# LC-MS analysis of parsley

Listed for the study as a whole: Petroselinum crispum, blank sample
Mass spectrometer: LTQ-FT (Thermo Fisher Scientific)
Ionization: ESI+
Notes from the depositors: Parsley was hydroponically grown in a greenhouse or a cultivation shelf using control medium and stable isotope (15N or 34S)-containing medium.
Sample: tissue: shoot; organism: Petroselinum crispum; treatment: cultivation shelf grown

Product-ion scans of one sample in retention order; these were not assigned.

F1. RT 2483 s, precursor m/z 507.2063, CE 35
299.1989	7
327.1839	17
331.2827	6
343.2440	7
345.2162	9
363.1770	4
373.8840	4
375.1036	6
461.3051	5
471.2970	21
477.2514	10
489.2171	100

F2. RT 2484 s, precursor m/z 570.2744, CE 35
219.0827	7
327.3767	8
345.0676	8
396.1916	4
408.2338	6
449.2964	7
468.2982	5
471.2909	21
488.7277	12
489.3589	40
506.2871	4
507.0592	74
516.4114	5
526.1931	4
534.4435	14
535.2638	37
551.3954	14
552.4603	100
553.2148	19
560.8694	6

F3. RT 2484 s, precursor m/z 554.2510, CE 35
299.1003	21
339.2382	22
345.2067	17
366.1851	20
374.3822	14
392.2945	28
401.7540	14
406.3123	30
423.9587	19
425.2921	33
440.9912	14
451.1964	22
456.2048	13
466.4344	18
472.3876	14
489.3132	41
492.6509	13
494.4033	20
501.3622	18
506.3398	16
510.3316	34
518.2518	16
535.4694	60
536.3023	100
540.8809	22
541.8016	14
544.7114	14
545.7260	19

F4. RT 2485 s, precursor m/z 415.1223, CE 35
167.1384	6
181.0764	5
211.0478	6
227.1063	5
231.0381	5
233.1389	6
252.1557	11
253.1618	17
265.2455	6
293.2690	8
294.9744	5
313.0687	6
326.0692	5
327.0708	6
329.0742	7
349.2633	10
353.3088	6
369.1323	6
370.2511	5
371.2611	40
374.2153	5
378.3249	14
379.2314	19
396.2247	70
397.1457	100
398.1594	6
399.0576	6
405.4119	14

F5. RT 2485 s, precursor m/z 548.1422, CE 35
178.0489	6
179.0870	11
211.0099	88
213.0875	6
300.0458	100
415.2128	6
458.5559	6
459.2372	35
462.2254	25
502.3101	4
504.2461	12
530.2016	14

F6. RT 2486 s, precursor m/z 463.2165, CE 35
135.1442	8
155.0819	20
197.1431	9
255.0350	20
264.8791	8
277.0233	9
287.1117	10
296.2032	12
297.2725	10
301.2501	100
309.2478	9
331.2727	46
376.8781	12
397.3719	15
398.3778	16
399.1296	10
401.0780	8
417.2020	18
418.2668	13
419.3224	15
425.1378	8
426.4430	8
427.2229	12
434.3467	12
444.1584	65
445.2265	92
446.2092	9
453.7745	16

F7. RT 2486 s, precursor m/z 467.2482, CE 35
165.1153	8
173.0190	13
244.9868	7
267.0222	6
284.1400	6
285.2007	8
305.2359	63
334.9837	7
344.7196	6
377.1803	7
385.3031	9
401.3590	15
404.2848	14
405.3509	9
406.4442	64
407.4901	18
412.0930	6
423.2992	9
426.0088	6
430.1973	9
431.2367	14
436.3279	5
442.5390	8
448.3254	51
449.2101	100
450.2171	6
451.8464	7
458.1332	15

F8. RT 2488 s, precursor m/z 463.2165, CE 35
135.0529	5
146.9929	11
154.9879	11
265.1824	6
283.1619	13
297.2503	9
301.1782	100
308.2457	8
309.1794	10
313.2635	6
331.2064	23
358.6530	5
398.0780	4
398.9950	10
408.3407	9
409.2950	6
415.0830	5
416.2893	5
417.1602	11
418.1748	8
419.1503	11
427.2366	9
433.2888	5
434.3558	6
435.5060	5
444.2949	44
445.2433	45
453.5494	10

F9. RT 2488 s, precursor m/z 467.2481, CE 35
173.0441	18
200.9852	9
203.2330	8
256.9709	8
269.1961	12
285.1213	10
287.0317	12
291.2011	6
305.2065	66
334.3415	9
335.1674	7
386.3400	10
401.0437	13
402.7752	9
404.3438	12
405.7498	14
406.3936	100
407.4258	42
412.3915	7
420.3849	7
423.3739	13
425.8729	8
430.3635	31
431.1506	12
431.7594	10
448.4459	73
449.4030	87
457.4207	12

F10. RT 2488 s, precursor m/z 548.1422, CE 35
178.0317	9
179.0936	14
211.0399	94
212.0826	23
213.0759	7
300.0880	100
301.1385	43
387.0470	6
415.2081	6
416.1556	4
459.1273	33
460.2169	22
462.1353	29
463.2562	18
503.2825	6
504.2158	9
505.2700	6
512.2093	4
513.3295	5
530.1597	15
531.2168	16

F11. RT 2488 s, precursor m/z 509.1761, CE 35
333.1766	6
491.2792	100

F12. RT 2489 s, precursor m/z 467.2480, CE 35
173.1829	16
201.1499	8
287.2083	6
305.1237	32
335.2773	10
346.3910	11
381.4488	9
385.3551	9
391.8618	7
401.4620	9
403.2141	7
404.4344	12
406.3919	100
407.4722	16
411.9776	7
413.1473	6
421.2862	6
423.6706	5
430.4423	16
431.3570	13
437.0648	8
443.2651	7
448.3179	66
449.2296	67
451.5223	6
455.7112	7
458.0794	12
458.9081	5

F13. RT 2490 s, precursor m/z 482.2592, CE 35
257.1389	12
299.2664	13
315.3116	12
317.0510	11
320.1751	16
332.2795	11
333.1966	9
334.8204	12
350.1075	14
351.1952	17
360.2847	12
361.2143	20
392.4008	8
396.3379	11
397.1331	10
404.2665	8
411.1902	17
436.4125	12
437.2849	11
438.4075	13
446.3957	13
454.3643	11
463.5576	40
464.3155	100
465.1063	26
468.9112	13
472.7255	14
473.4590	24

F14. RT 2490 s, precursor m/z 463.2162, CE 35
133.1196	4
146.8426	6
155.1062	8
255.1407	5
283.1483	5
287.1704	5
296.2044	6
301.0299	100
324.8882	4
331.2082	26
332.2644	4
381.3687	4
409.1597	4
415.2378	5
417.2586	6
418.2154	5
419.2108	10
426.2764	5
427.1908	13
444.5227	37
445.4029	43
453.9822	8
454.9798	4

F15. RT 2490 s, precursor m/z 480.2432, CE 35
241.1576	7
248.8977	16
284.1650	6
295.2481	11
299.9798	10
311.0279	5
313.2970	6
317.2366	6
318.1107	6
328.4052	9
330.1088	5
331.2751	5
348.1915	16
349.3003	9
351.2301	9
359.1830	6
376.1168	10
399.0664	10
405.3133	7
433.6629	7
434.3136	8
436.2365	13
437.2867	6
444.2794	18
450.1696	25
461.6948	7
462.3123	100
463.2135	8

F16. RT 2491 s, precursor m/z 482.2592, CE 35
170.9425	16
172.1461	4
235.9815	5
267.1542	7
284.3051	8
335.0804	10
350.2920	6
360.1761	9
361.4298	5
392.3462	6
407.3656	5
417.8299	4
418.9257	10
420.2687	6
423.0405	8
428.5246	9
442.9222	4
446.1332	7
454.2532	9
464.1965	100
468.1320	4
472.8427	7
473.5149	11

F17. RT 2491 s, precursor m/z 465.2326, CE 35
153.0684	15
194.9377	13
249.1056	17
250.1191	10
258.7181	10
275.1798	12
280.0166	30
284.0851	29
285.1194	42
287.2442	24
299.1489	13
303.2152	91
314.8151	25
317.1965	16
333.1254	45
360.9958	10
375.1588	9
383.2199	12
404.4216	14
406.3648	58
411.3390	9
418.9854	10
421.2185	16
429.2816	18
446.4557	32
447.1763	100
448.1804	10
455.6822	13

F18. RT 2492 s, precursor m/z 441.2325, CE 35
186.9509	4
193.0477	8
194.1256	9
227.1042	15
230.7717	5
280.1810	6
283.1945	5
289.1874	6
290.1938	4
320.1971	5
343.2125	5
353.7526	4
380.3787	5
388.1868	4
397.4498	6
398.2363	6
399.2872	8
406.0734	9
412.0742	5
415.0990	5
423.2800	25
424.2270	100
425.1126	85
432.8312	7

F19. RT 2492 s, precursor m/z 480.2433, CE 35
169.1011	5
225.2223	4
248.9854	8
273.0818	5
295.0480	6
313.0854	5
317.0901	6
318.2310	6
333.9839	5
348.2784	10
349.1608	6
351.2291	5
359.3265	6
377.7548	5
390.2271	6
394.2419	7
398.2841	4
399.3619	6
414.1422	6
420.3477	5
434.3575	8
435.3844	8
436.2895	4
444.3353	11
450.8093	5
462.2064	100
463.2320	7

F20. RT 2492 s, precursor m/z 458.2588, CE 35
192.0634	8
193.0429	17
210.1561	8
265.1339	13
278.1187	6
289.1854	7
293.1348	12
296.2836	18
306.1961	30
307.3290	12
308.2206	14
320.7990	15
325.0839	100
326.2200	44
327.2110	12
328.2398	6
329.1786	8
339.0518	20
342.3423	6
343.1090	12
370.2034	9
411.9693	7
413.2423	36
414.2830	22
422.1825	9
439.1982	21
440.2400	70
441.1653	21

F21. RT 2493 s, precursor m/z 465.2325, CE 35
153.0693	7
195.0022	5
219.1398	5
249.0073	10
266.9109	6
275.2980	5
280.2410	15
284.2935	12
285.2597	26
295.0546	5
301.2594	4
302.1936	12
303.1941	59
314.7672	8
317.2816	5
331.9359	7
333.2460	27
343.2475	5
401.2487	4
404.2980	9
406.4473	22
419.0153	12
420.1613	6
421.3560	10
428.2787	7
429.2099	15
446.2425	30
447.1846	100

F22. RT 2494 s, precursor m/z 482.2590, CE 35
170.9395	10
267.3225	11
294.9580	15
302.7338	10
316.9335	18
319.0634	12
320.1114	10
335.2480	20
350.0152	11
351.1976	24
356.4020	8
361.2386	22
366.2145	8
371.2388	8
393.9490	14
395.3570	12
401.7354	9
404.4002	15
407.3818	19
420.8247	8
422.3604	9
436.2305	8
438.2318	16
446.3340	10
463.6799	50
464.3717	100
465.4291	27
472.8670	22

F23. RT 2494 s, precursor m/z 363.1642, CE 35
127.0059	18
166.1005	6
186.9449	14
224.8912	6
240.9306	7
259.0764	16
260.9558	27
271.1166	12
272.2237	7
273.2242	23
285.1754	9
288.9716	10
291.1679	7
296.9959	10
301.0501	10
304.7855	7
308.6911	9
309.3531	8
315.1271	7
318.2764	9
319.1184	21
327.3333	12
331.2139	14
335.1228	18
344.2775	26
345.1301	100
346.2848	6
354.1081	13

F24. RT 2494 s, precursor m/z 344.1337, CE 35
136.0873	11
147.0248	13
162.9352	12
165.0069	100
180.0604	7
182.0899	17
212.9921	25
222.9765	21
231.0275	9
240.1761	21
252.1661	12
261.8983	7
266.8936	11
281.2006	20
282.3109	14
284.2325	11
286.2307	8
297.2775	7
298.3285	28
300.2558	19
303.0427	9
306.9988	9
307.8214	8
308.6798	20
312.3400	9
314.6978	6
325.3073	90
334.9172	13

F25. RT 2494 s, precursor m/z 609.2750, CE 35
516.0457	100
591.2414	4

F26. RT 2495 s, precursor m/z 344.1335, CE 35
164.9574	24
213.1501	5
223.0480	12
240.0874	4
256.1804	5
298.1673	7
325.2345	14
326.0418	39
326.8938	100

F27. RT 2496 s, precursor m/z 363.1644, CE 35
126.9549	24
135.9632	7
145.0825	7
200.9521	7
235.1345	6
241.0703	9
248.8095	11
257.1401	7
259.1039	8
260.8475	21
263.2652	13
271.0568	10
273.2080	9
281.8779	11
288.7690	10
300.9491	7
303.3308	9
309.0667	12
317.2783	6
319.1736	27
325.9576	7
327.2207	11
331.1681	6
333.2245	8
335.2228	9
344.2954	37
345.2258	100
353.7473	17

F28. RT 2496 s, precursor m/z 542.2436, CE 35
306.2694	5
309.1489	12
344.9758	6
362.1445	11
362.8784	20
378.0129	19
379.2060	5
380.2636	14
411.0628	5
451.2436	6
481.4402	5
498.1743	15
505.3438	6
506.5757	9
509.2338	12
514.2874	6
515.3289	6
523.2322	70
524.3395	100

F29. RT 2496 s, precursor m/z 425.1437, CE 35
177.0606	5
187.0841	100
227.0884	64
229.0060	4
231.0392	6
245.1422	4
249.1736	5
263.1440	27
284.0346	5
288.3350	4
301.1891	5
302.1656	8
303.1884	5
339.2059	6
348.2064	4
379.1165	24
381.2481	4
389.0059	13
406.2207	36
407.1539	54

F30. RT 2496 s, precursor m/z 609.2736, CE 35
516.0654	100

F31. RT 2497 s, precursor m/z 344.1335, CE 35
165.0142	27
326.1233	15
326.8564	100

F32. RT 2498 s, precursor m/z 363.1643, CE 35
110.9141	6
127.0499	20
145.0289	6
164.8655	10
166.2008	8
187.1876	6
199.1162	7
201.1163	12
205.1655	7
241.0955	8
285.3216	13
292.9367	6
299.1978	16
303.0936	9
305.2040	7
309.2851	7
316.3044	8
317.2609	18
319.2037	21
326.2750	6
327.2821	21
331.2549	14
334.3282	11
335.2413	12
344.4177	58
345.1809	100
353.8234	15
356.9100	6

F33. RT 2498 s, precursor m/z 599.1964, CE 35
461.1317	22
479.2770	8
485.2568	5
515.0204	5
527.1640	12
545.2933	7
563.2591	100
581.1987	91

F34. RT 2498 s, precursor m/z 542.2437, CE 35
183.0312	6
186.9583	6
231.2233	5
309.2297	15
333.1670	6
361.3113	6
362.7141	39
378.0988	38
379.2346	8
380.1746	21
395.2030	6
452.3321	9
459.1735	10
468.1588	5
479.2634	4
496.2484	8
498.3647	8
505.1475	7
506.4750	10
510.2661	9
514.3624	11
523.3437	64
524.2347	100

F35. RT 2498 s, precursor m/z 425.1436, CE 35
172.8631	5
177.1158	5
187.0651	100
227.0641	75
229.2225	8
230.8876	6
245.0023	5
248.8179	5
261.1354	5
263.2595	18
301.3506	8
302.1343	13
303.0859	14
319.0654	5
320.2395	6
365.2286	7
379.2003	36
381.3185	7
388.3049	5
388.9620	19
395.2622	5
406.3601	45
407.1884	53
415.8781	6

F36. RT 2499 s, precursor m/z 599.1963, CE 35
461.2260	21
479.0720	10
485.2141	6
515.1849	5
527.2153	11
545.0726	12
563.1507	100
580.4658	6
581.1416	85

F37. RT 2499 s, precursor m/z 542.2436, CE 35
306.1299	11
309.1187	14
343.2690	4
364.1225	4
378.0002	44
378.8063	5
379.7767	8
380.3798	12
413.1946	10
417.2565	5
421.3323	7
434.4644	4
439.2484	5
452.3491	5
464.0090	5
478.1221	5
492.5549	10
496.3464	13
498.3671	12
505.4179	15
506.4372	9
510.1101	8
514.2795	17
523.3312	58
524.2852	100

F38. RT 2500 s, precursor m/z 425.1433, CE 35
186.9653	100
227.0982	70
229.2070	6
263.1623	16
288.0951	4
301.1731	5
302.1840	11
303.2141	8
319.2163	7
361.1876	5
365.2283	5
377.0677	4
378.6581	9
379.2595	22
381.2420	7
388.4527	9
389.1735	11
406.2964	40
407.2569	46

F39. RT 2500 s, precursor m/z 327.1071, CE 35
109.0979	10
126.9546	8
133.1521	5
136.9750	36
153.0592	15
155.0705	5
163.0461	8
164.9616	100
176.9647	5
183.1147	19
201.1096	8
215.1350	21
221.1756	8
228.1070	7
229.1940	15
233.0867	23
250.9867	16
267.1852	8
269.2884	32
270.2497	89
271.2031	10
281.2118	11
285.2886	7
291.2469	9
295.1151	11
296.2292	5
299.3302	15
309.1744	82

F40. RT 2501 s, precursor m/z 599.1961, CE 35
461.1663	19
479.1764	12
485.2195	6
515.1449	5
527.1409	11
545.1257	10
563.1475	100
581.0771	90

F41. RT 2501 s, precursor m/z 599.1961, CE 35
461.1533	17
479.0383	9
485.1553	4
527.1265	9
545.1649	7
563.2065	94
564.1478	9
581.1078	100
582.1736	9

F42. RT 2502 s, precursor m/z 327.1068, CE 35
109.1098	17
127.0305	9
137.1520	50
153.0812	17
165.1000	95
175.0738	7
183.1573	33
200.0507	7
203.0540	27
204.0106	6
209.9733	7
214.9449	35
220.0856	6
221.9662	12
229.2837	20
233.0587	20
240.9501	8
251.0932	16
268.2499	15
269.2457	64
270.1599	98
271.3363	7
282.7020	6
291.1857	15
295.2114	25
299.3116	39
308.2184	10
309.2658	100

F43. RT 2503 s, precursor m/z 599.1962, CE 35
461.1768	16
479.0549	11
515.0870	4
527.2369	10
545.1812	7
563.1722	94
564.1735	8
581.1264	100
582.3303	7

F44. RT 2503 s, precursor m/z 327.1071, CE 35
109.0274	12
127.0235	7
133.0210	10
136.9788	42
153.1830	5
165.0575	100
171.0858	6
175.0513	6
183.0677	18
201.0248	5
202.9808	20
208.2060	5
215.0444	31
220.8222	9
228.2328	5
229.1110	7
233.0004	24
251.0703	17
267.2011	6
269.2120	57
270.2407	85
271.1213	11
281.2326	10
283.3161	9
295.1708	7
299.2991	14
308.1499	18
309.2167	91

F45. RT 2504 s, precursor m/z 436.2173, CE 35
135.0860	11
137.0444	17
211.0793	5
248.9658	10
265.0493	12
272.2491	4
273.1160	10
365.2037	7
383.0666	54
391.1508	6
400.9419	100
417.2604	10
418.1638	14
418.9577	7

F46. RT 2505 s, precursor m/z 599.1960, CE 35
461.1807	19
479.1057	8
527.1602	6
545.1609	9
563.1819	88
564.2164	8
581.0930	100
582.1420	8

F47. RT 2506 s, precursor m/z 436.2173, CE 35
135.0699	14
137.0844	21
211.1846	6
249.0177	10
265.0068	18
272.1777	4
273.0801	11
365.0230	9
383.1762	53
391.1491	5
399.7122	5
401.0739	100
417.4077	8
418.3737	18

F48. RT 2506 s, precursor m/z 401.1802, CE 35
365.1405	5
383.2545	100

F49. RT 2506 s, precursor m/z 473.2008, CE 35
149.0615	20
189.1683	11
207.0987	100
225.1047	15
231.0771	12
248.9293	13
260.9130	25
293.3041	7
311.2751	12
320.9843	38
341.2611	6
367.2674	10
368.8640	12
383.3039	24
384.3122	10
385.2921	8
387.1426	19
413.0508	23
420.8925	8
428.2743	14
429.1555	91
434.7524	19
436.2018	9
437.1952	15
445.2631	8
454.3852	88
455.2256	80
456.1676	13

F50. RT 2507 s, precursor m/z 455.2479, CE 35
143.0051	11
160.9274	19
189.0025	5
191.1484	12
207.0571	15
270.2252	5
275.2654	6
289.3297	6
290.2032	8
293.1204	14
305.0932	5
314.8152	5
323.0422	18
369.1891	6
373.2046	6
377.2935	5
391.0502	7
395.0610	10
409.2610	20
411.2929	35
418.0523	7
419.1264	15
419.9491	5
421.0514	5
436.3152	74
437.2078	100
442.7260	8
446.0476	10

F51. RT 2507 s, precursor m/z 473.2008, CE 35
149.1331	15
189.1101	9
207.0865	100
225.0735	19
231.1268	5
242.9514	5
248.8309	8
260.8431	22
311.2637	10
320.9014	38
326.2433	5
340.8306	9
367.2316	7
369.1136	7
377.3388	6
383.2633	18
384.3510	12
387.1150	17
413.1673	15
428.2351	7
429.2426	66
434.1475	5
434.9127	22
436.1928	7
437.2423	12
454.2388	70
455.1602	86
456.1455	11
